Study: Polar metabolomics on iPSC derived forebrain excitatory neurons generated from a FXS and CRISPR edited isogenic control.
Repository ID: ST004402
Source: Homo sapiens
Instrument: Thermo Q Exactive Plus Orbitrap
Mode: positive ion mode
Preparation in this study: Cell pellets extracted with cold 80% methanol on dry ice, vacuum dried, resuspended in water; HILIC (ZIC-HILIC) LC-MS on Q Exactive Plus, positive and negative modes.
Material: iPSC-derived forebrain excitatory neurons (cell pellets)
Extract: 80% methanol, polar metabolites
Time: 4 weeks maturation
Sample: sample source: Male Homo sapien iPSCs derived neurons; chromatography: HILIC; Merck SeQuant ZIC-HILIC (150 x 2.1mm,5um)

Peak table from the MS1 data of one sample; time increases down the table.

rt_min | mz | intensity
13.80 | 152.057 | 2.3e4
13.80 | 164.093 | 2.2e4
13.80 | 229.166 | 2.1e4
13.80 | 138.103 | 2.1e4
13.83 | 276.975 | 2.7e4
13.83 | 204.007 | 2.6e4
13.83 | 140.069 | 2.0e4
13.85 | 74.095 | 8.1e4
13.85 | 106.053 | 3.0e4
13.85 | 118.069 | 2.9e4
13.85 | 165.068 | 2.6e4
13.85 | 149.071 | 2.5e4
13.85 | 203.107 | 2.2e4
13.85 | 198.087 | 1.7e4
13.87 | 142.052 | 2.7e4
13.87 | 88.079 | 2.6e4
13.87 | 162.113 | 2.6e4
13.87 | 111.075 | 2.0e4
13.87 | 140.997 | 1.9e4
13.90 | 197.129 | 2.5e4
13.90 | 252.163 | 2.2e4
13.90 | 234.149 | 1.9e4
13.92 | 133.097 | 2.2e4
13.92 | 164.115 | 1.9e4
13.92 | 278.202 | 1.8e4
13.95 | 100.112 | 4.4e5
13.95 | 110.072 | 2.5e5
13.95 | 167.081 | 2.7e4
13.95 | 188.107 | 2.5e4
13.95 | 260.011 | 1.9e4
13.97 | 96.081 | 3.7e5
13.97 | 211.200 | 6.8e4
13.97 | 226.904 | 2.9e4
13.97 | 184.133 | 2.5e4
13.97 | 153.066 | 2.3e4
13.97 | 170.093 | 2.0e4
13.97 | 235.180 | 1.9e4
13.99 | 115.123 | 3.2e5
13.99 | 183.169 | 3.1e4
13.99 | 180.904 | 1.9e4
14.02 | 70.066 | 2.6e5
14.02 | 201.160 | 3.4e4
14.02 | 212.164 | 2.5e4
14.02 | 196.133 | 2.4e4
14.02 | 244.902 | 2.4e4
14.02 | 325.903 | 2.2e4
14.02 | 227.102 | 2.1e4
14.02 | 126.128 | 1.8e4
14.04 | 135.077 | 2.6e4
14.04 | 341.880 | 2.3e4
14.04 | 173.129 | 1.9e4
14.04 | 484.976 | 1.9e4
14.07 | 172.146 | 3.1e4
14.07 | 123.081 | 2.3e4
14.09 | 297.242 | 2.3e4
14.09 | 209.154 | 2.3e4
14.09 | 280.984 | 1.9e4
14.09 | 171.117 | 1.8e4
14.14 | 118.091 | 6.5e4
14.14 | 137.107 | 2.8e4
14.14 | 85.051 | 2.6e4
14.14 | 283.165 | 2.6e4
14.14 | 157.080 | 2.4e4
14.14 | 162.113 | 2.4e4
14.14 | 126.103 | 2.4e4
14.14 | 118.074 | 2.2e4
14.14 | 164.082 | 2.1e4
14.14 | 250.093 | 2.0e4
14.14 | 202.973 | 1.5e4
14.16 | 239.106 | 2.3e4
14.16 | 104.037 | 2.2e4
14.16 | 187.108 | 2.1e4
14.16 | 260.010 | 1.8e4
14.16 | 164.070 | 1.7e4
14.19 | 168.102 | 3.2e4
14.19 | 127.123 | 2.8e4
14.19 | 340.884 | 2.8e4
14.19 | 251.200 | 2.5e4
14.19 | 146.165 | 2.2e4
14.21 | 86.097 | 3.5e5
14.21 | 204.008 | 2.6e4
14.21 | 177.127 | 1.9e4
14.24 | 278.202 | 2.3e4
14.24 | 277.967 | 2.2e4
14.24 | 84.064 | 2.1e4
14.24 | 185.128 | 2.1e4
14.26 | 154.098 | 3.0e4
14.26 | 227.103 | 2.7e4
14.26 | 260.880 | 2.3e4
14.26 | 326.280 | 2.2e4
14.26 | 206.190 | 2.1e4
14.26 | 167.082 | 2.1e4
14.26 | 175.131 | 2.0e4
14.29 | 118.090 | 6.2e4
14.29 | 107.061 | 3.1e4
14.29 | 398.265 | 2.9e4
14.29 | 190.134 | 2.3e4
14.31 | 95.061 | 3.8e5
14.31 | 203.107 | 2.2e4
14.31 | 137.059 | 2.0e4
